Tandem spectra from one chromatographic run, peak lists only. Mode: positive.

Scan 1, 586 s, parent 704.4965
365.134 100
117.087 20
233.172 17
175.127 17
366.137 17
115.073 8
157.116 7
349.262 5
201.128 5
215.163 4
505.333 4

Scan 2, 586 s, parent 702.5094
157.119 100
175.130 83
365.134 77
233.172 76
117.088 56
115.072 39
337.108 21
639.396 20
349.252 19
377.212 18
284.173 18
505.336 18
151.083 17
291.221 17
519.322 17
89.053 16
579.365 16
509.284 15

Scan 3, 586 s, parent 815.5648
815.555 100
117.086 71
175.130 71
813.079 70
233.170 65
215.138 55
291.215 50
563.376 44
186.123 40
157.118 39
813.574 38
244.163 37
447.290 31
621.420 29
273.180 28
99.075 26
505.329 25
360.247 23

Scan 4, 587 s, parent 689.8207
313.270 100
175.129 86
117.087 69
233.169 59
133.082 38
157.119 29
205.138 27
314.276 24
365.136 24
234.173 23
87.040 19
115.071 17
349.259 17
389.226 16
291.215 15
337.102 14
417.239 14
353.258 13

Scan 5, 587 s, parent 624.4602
117.086 100
233.171 41
157.118 31
389.249 24
175.135 24
449.273 19
618.436 18
447.297 18
505.330 15
563.369 15
115.071 14
407.302 13
313.196 13
508.307 13
540.399 13
391.229 13
186.124 12
565.357 11

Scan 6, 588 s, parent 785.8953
117.087 100
233.171 61
115.071 53
175.130 50
157.120 39
291.214 37
99.076 31
337.103 25
445.230 25
679.460 23
447.286 22
197.117 21
785.891 21
709.477 19
204.146 19
505.318 18
235.161 17
563.377 17

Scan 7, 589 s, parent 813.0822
175.130 100
117.088 88
233.173 85
186.120 68
273.185 59
813.083 57
157.119 57
447.294 49
291.215 41
389.252 40
621.417 40
215.144 38
244.162 32
563.371 30
407.299 29
505.337 26
795.541 24
811.106 24

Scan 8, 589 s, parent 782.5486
175.129 100
117.088 81
233.173 63
157.117 49
234.176 31
115.072 30
337.106 24
133.081 19
505.333 18
173.116 17
464.320 16
291.219 15
563.368 15
681.429 14
427.292 14
669.412 13
637.423 13
215.159 13

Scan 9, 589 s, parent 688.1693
117.087 100
233.171 95
175.130 86
291.216 45
157.120 32
313.274 27
215.160 25
115.072 24
99.076 21
447.282 20
205.144 19
133.083 19
563.375 19
609.393 18
337.101 18
341.214 15
159.130 14
108.082 14

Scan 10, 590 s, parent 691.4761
175.131 100
313.271 50
157.121 49
233.173 49
117.087 43
115.073 30
291.220 26
621.419 24
465.265 18
639.385 18
215.162 17
283.170 16
581.350 16
273.192 16
99.075 16
691.477 16
389.240 15
266.284 15

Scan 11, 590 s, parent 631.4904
333.236 100
321.238 38
334.240 29
631.487 21
629.419 13
337.107 10
322.236 7
313.199 5
629.754 5
629.469 4
213.052 4
323.242 4
365.136 4

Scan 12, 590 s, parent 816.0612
816.063 100
117.087 59
813.586 58
447.296 30
215.141 28
813.074 27
273.187 27
175.127 25
186.121 25
233.171 24
563.376 22
621.414 21
244.167 20
505.336 19
814.079 18
679.457 18
291.218 17
795.543 16

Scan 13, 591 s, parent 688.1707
175.130 100
157.120 71
233.173 61
117.086 42
115.071 32
313.271 32
221.139 31
291.212 28
505.329 26
195.118 24
447.292 23
239.237 20
206.135 19
349.262 16
133.082 15
563.382 15
407.301 15
639.389 14

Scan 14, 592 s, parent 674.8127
365.134 100
337.102 70
233.170 22
117.087 21
175.129 17
291.216 10
157.120 9
115.069 7
215.155 6
505.336 6
405.245 6
99.076 5
176.128 5
389.249 5
338.099 4

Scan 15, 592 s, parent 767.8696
175.130 100
157.118 62
233.172 59
117.086 48
291.217 29
133.080 25
99.075 22
191.123 17
101.092 16
166.086 14
349.258 14
737.516 14
115.072 14
186.121 13
159.136 13
273.201 13
173.119 12
337.099 12

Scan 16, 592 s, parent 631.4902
333.238 100
321.235 53
631.485 47
334.237 32
337.098 18
629.747 17
117.088 16
629.409 14
621.420 13
322.246 11
389.252 9
629.460 8
99.075 8
233.174 7
135.989 7
507.314 6
217.085 6
376.238 6

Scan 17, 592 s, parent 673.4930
337.102 100
175.130 95
233.171 92
157.120 44
117.088 34
463.286 18
549.358 15
99.076 15
133.082 15
607.408 14
653.402 13
163.077 13
621.418 12
238.142 12
393.212 11
489.344 11
249.167 11
159.135 11

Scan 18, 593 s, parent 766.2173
175.130 100
233.173 95
117.088 93
157.120 60
99.078 55
291.215 55
115.071 51
349.257 32
337.100 27
118.091 27
176.135 24
221.136 22
711.444 21
159.136 19
216.163 18
234.178 17
133.084 17
209.138 17

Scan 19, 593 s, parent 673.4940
117.087 100
175.130 95
233.174 70
337.099 48
283.172 30
447.292 26
99.077 25
157.118 25
215.139 23
365.132 23
505.345 21
407.294 21
115.071 20
133.083 20
177.110 20
173.097 20
176.131 19
215.166 17

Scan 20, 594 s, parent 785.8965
175.128 100
99.075 45
233.171 44
337.101 31
117.086 27
215.162 23
563.379 21
115.072 20
783.545 20
157.121 20
176.133 18
445.227 17
87.042 17
737.500 17
505.332 17
311.201 17
665.453 17
784.213 15

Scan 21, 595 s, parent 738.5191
175.130 100
233.173 82
117.085 41
115.073 34
291.215 33
157.119 32
447.301 24
337.102 19
99.078 17
349.256 16
133.084 16
493.296 15
365.136 15
206.136 15
159.130 14
224.165 13
524.337 13
274.197 13

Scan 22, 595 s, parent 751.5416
117.086 100
175.129 91
233.171 87
157.117 39
99.076 38
115.070 38
283.172 32
133.082 29
349.261 22
297.181 22
118.089 19
217.122 17
159.136 17
327.198 17
407.227 16
381.243 16
337.104 15
291.217 14

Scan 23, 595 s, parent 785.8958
175.130 100
233.175 53
117.086 45
291.212 42
115.069 32
337.104 25
445.230 24
133.082 24
157.120 24
621.419 20
215.156 18
447.291 18
783.570 17
632.462 17
685.403 16
438.284 16
177.113 16
743.449 15

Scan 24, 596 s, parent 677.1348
365.134 100
337.103 47
366.139 18
338.109 5
175.130 5
117.086 5

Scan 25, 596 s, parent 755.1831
157.119 100
175.130 66
117.086 57
233.172 57
291.218 34
349.259 30
133.083 29
753.529 27
99.073 25
337.100 23
753.186 23
234.180 23
377.213 22
176.133 22
419.258 21
215.148 21
115.073 21
389.251 20

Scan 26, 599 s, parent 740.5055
233.172 100
175.131 78
157.118 75
117.087 45
215.159 31
99.075 25
563.374 23
337.106 22
133.084 20
740.500 20
216.129 19
509.295 19
115.072 18
723.484 18
507.320 18
176.138 17
147.099 17
437.286 17

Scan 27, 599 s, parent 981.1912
175.131 100
979.225 97
981.197 92
978.708 66
157.118 64
233.174 62
117.087 52
291.212 46
159.134 41
302.198 36
215.136 34
101.091 30
331.733 30
177.107 28
948.917 27
365.148 27
197.144 25
186.116 25

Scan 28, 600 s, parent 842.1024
175.130 100
233.173 87
842.103 58
117.085 40
186.121 40
157.119 36
839.619 34
291.217 27
447.291 26
299.725 24
215.146 23
389.253 23
563.383 22
737.504 21
679.458 21
790.579 18
407.303 17
99.076 16

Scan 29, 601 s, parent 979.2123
233.171 100
99.077 72
87.038 58
215.145 57
157.117 51
175.129 43
979.199 41
173.109 38
177.104 35
117.090 35
291.212 35
193.143 34
311.240 32
159.139 31
413.282 30
244.163 30
955.636 28
186.110 27

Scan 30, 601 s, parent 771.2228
117.088 100
233.173 92
175.131 66
157.121 47
115.071 42
679.457 36
291.214 34
137.102 34
186.122 26
447.286 22
177.103 21
337.100 21
263.183 20
292.224 20
564.383 18
593.390 18
505.329 17
738.508 17

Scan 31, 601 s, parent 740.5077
175.130 100
233.172 74
117.087 60
115.073 56
291.216 35
157.118 35
491.324 23
737.506 23
215.153 23
389.248 21
133.084 20
177.107 18
118.089 15
679.451 15
262.173 15
621.410 15
244.163 13
563.382 13

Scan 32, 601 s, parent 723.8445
175.130 100
117.086 83
233.172 70
115.071 38
291.216 37
157.118 32
563.370 27
621.420 26
679.462 22
505.334 22
389.248 21
438.285 18
133.084 15
215.158 15
186.122 15
99.075 13
173.114 13
337.104 12

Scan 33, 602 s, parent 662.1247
117.087 100
175.130 64
233.173 63
447.286 40
604.420 37
157.118 37
99.075 34
621.419 32
493.294 30
505.335 27
115.072 24
563.373 23
435.252 22
173.115 22
389.250 21
313.195 20
133.082 20
319.174 18

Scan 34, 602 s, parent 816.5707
175.132 100
157.120 62
233.175 57
117.087 46
133.083 31
816.579 26
99.077 21
215.160 21
115.072 20
369.246 19
101.092 15
244.161 15
291.209 14
195.148 14
448.300 13
186.118 13
490.316 13
234.174 12

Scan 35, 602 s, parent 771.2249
117.087 100
175.129 76
233.172 70
157.118 68
389.252 44
115.071 41
737.509 29
291.216 24
302.210 22
99.078 22
177.113 21
234.180 21
186.121 20
568.883 20
255.158 20
621.433 19
137.102 19
679.459 18

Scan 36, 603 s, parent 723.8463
175.131 100
117.088 81
233.173 73
157.119 68
447.291 35
679.463 32
505.332 31
291.217 31
563.380 31
621.427 25
186.120 19
389.251 18
438.288 18
177.113 17
195.145 17
133.083 17
407.304 16
244.161 16

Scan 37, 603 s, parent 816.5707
175.130 100
233.172 76
117.087 67
157.121 49
115.072 39
291.210 28
816.572 28
447.286 26
133.080 25
349.253 24
195.123 24
444.274 22
235.152 21
609.383 19
337.107 18
795.538 18
415.259 18
563.361 18

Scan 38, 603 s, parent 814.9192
175.131 100
157.120 43
291.218 40
233.175 36
117.088 34
447.289 23
87.040 15
505.334 14
337.102 14
192.157 13
778.552 13
215.140 13
563.377 13
99.073 12
205.142 12
813.080 12
465.346 11
407.300 11

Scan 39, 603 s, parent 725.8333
175.131 100
117.088 89
233.172 64
725.833 61
115.072 46
157.118 42
563.383 38
389.256 35
505.336 34
313.196 33
621.415 32
291.215 31
177.113 31
679.448 26
447.297 23
215.147 19
206.134 19
429.279 19

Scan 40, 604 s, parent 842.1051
117.087 100
175.131 98
186.123 83
233.174 82
842.106 80
291.216 67
215.144 61
273.185 53
563.374 45
244.164 43
447.293 38
157.121 38
505.331 38
302.206 37
99.078 35
407.298 34
115.072 33
679.463 33

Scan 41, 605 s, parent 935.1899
157.122 100
117.086 96
175.133 94
233.171 89
935.195 66
159.133 47
291.215 39
273.182 33
273.206 33
754.500 29
505.343 27
383.261 27
481.844 27
115.069 27
337.105 26
133.086 24
223.150 24
447.288 24

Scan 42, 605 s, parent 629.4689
233.173 100
175.128 88
117.086 65
447.293 60
291.214 52
157.119 45
115.071 37
337.101 31
133.081 29
389.249 24
621.422 24
215.141 24
331.203 23
505.331 23
195.142 21
407.302 20
463.291 19
231.155 19

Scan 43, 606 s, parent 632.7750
117.088 100
175.130 80
186.120 62
447.294 55
233.173 52
579.373 36
621.425 35
347.202 31
563.377 31
197.113 30
337.110 29
505.335 28
191.123 26
477.311 26
389.255 24
365.133 22
603.407 21
390.253 21

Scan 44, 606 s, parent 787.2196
117.087 100
175.129 81
233.173 63
291.218 40
157.118 36
115.071 35
133.082 28
787.217 27
159.135 23
753.503 18
215.164 18
308.244 18
505.331 17
186.124 17
445.243 16
244.162 15
197.117 15
99.078 14

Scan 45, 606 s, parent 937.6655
937.667 100
175.129 49
934.697 40
117.087 34
157.117 27
935.191 24
233.172 23
935.683 21
159.133 19
215.160 17
927.624 16
87.040 14
252.158 14
244.163 14
593.375 13
806.590 13
936.130 12
690.487 12

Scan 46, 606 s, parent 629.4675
117.087 100
175.129 74
233.173 73
157.121 44
447.290 43
463.288 41
115.072 39
621.428 30
629.471 30
521.345 30
389.247 29
505.341 26
579.377 24
291.217 20
574.415 20
87.040 19
405.248 18
159.136 18

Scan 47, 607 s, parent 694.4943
175.130 100
117.087 96
233.171 84
115.072 33
157.119 29
291.216 27
176.134 24
133.083 22
389.257 22
108.080 20
505.333 18
593.389 18
337.100 17
191.123 16
159.130 16
651.437 15
478.326 14
221.136 14

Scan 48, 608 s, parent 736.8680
175.129 100
117.086 72
157.121 65
233.172 62
115.072 49
349.257 35
563.373 34
505.333 29
447.290 26
375.230 23
621.421 23
337.101 23
133.083 20
239.143 20
215.144 19
437.235 18
722.493 18
518.350 18

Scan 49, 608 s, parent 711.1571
365.134 100
175.129 85
366.140 69
233.173 63
117.086 42
291.217 29
115.071 25
337.099 18
157.120 17
563.370 17
447.287 17
389.254 15
159.137 15
176.136 15
349.180 15
637.422 13
505.339 13
523.312 13

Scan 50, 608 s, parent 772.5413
117.086 100
175.131 96
233.173 77
157.118 46
115.074 37
772.546 22
291.216 21
407.298 20
234.175 19
99.076 19
477.293 18
215.158 17
593.385 16
621.420 16
506.321 14
87.040 14
431.784 13
389.278 13

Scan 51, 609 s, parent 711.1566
365.134 100
117.087 45
366.138 45
175.130 43
233.171 40
447.293 23
291.216 21
563.377 18
115.071 17
367.139 16
505.327 16
697.432 15
157.119 14
621.418 12
244.160 11
215.159 11
679.465 10
389.252 9

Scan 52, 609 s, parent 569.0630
447.291 100
563.386 85
175.131 81
186.120 68
389.251 61
157.121 61
505.329 49
233.171 44
337.103 43
351.224 42
117.084 42
331.207 40
371.239 36
115.071 34
226.949 33
484.300 33
438.280 32
466.296 32

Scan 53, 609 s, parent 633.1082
175.132 100
389.253 76
447.290 69
117.087 69
291.214 63
233.173 62
186.121 61
115.070 59
215.147 59
521.338 57
405.245 54
563.374 51
331.207 50
505.331 50
157.117 50
504.322 48
191.123 44
621.413 44

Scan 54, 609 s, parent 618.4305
117.087 100
175.128 68
157.120 52
233.174 52
593.383 43
389.250 41
447.291 36
491.319 33
337.103 28
563.379 27
186.120 27
349.254 24
205.139 23
273.187 23
505.333 23
244.160 22
535.346 22
215.160 20

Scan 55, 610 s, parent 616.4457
117.087 100
175.131 83
233.171 78
157.118 77
419.258 60
477.302 58
505.333 52
563.377 51
447.298 49
337.100 45
395.246 45
115.070 44
593.385 43
613.478 43
291.218 39
361.217 38
99.075 35
137.104 31

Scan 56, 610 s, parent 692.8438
117.086 100
233.173 78
175.129 77
157.119 53
291.213 37
115.071 32
505.336 23
99.074 21
419.260 20
357.273 18
177.114 17
447.296 17
283.171 16
477.303 16
133.084 16
621.427 15
405.250 15
679.470 15

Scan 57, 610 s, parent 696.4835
117.088 100
175.130 86
233.172 54
157.118 44
291.217 38
389.254 28
447.294 26
621.416 24
186.119 22
337.098 21
563.379 21
505.329 20
99.075 17
595.368 16
535.341 16
147.097 16
87.039 15
283.168 15

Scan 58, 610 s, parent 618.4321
175.132 100
447.291 85
117.087 70
505.335 62
233.173 54
593.389 46
115.069 43
563.378 36
419.256 35
147.101 30
186.121 29
564.383 28
503.320 27
390.256 27
535.339 26
424.274 25
157.119 25
389.251 24

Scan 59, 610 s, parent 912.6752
175.132 100
233.173 95
912.666 89
157.121 59
99.077 39
159.134 38
117.086 36
115.069 35
302.206 34
291.218 32
186.119 31
349.258 29
646.483 26
215.141 25
147.097 22
177.149 22
101.058 20
237.159 19

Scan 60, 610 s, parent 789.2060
175.129 100
157.120 77
117.088 59
99.076 48
133.082 35
233.173 32
737.499 27
101.093 24
115.071 23
787.220 23
291.222 21
176.133 18
487.318 18
786.898 17
186.119 17
754.497 15
134.085 15
159.136 15

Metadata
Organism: Mus musculus
Instrument: maXis
Strain: C57BL/6NHsd
Material: feces
Study: Letrozole Treated Mice Fecal Metabolome
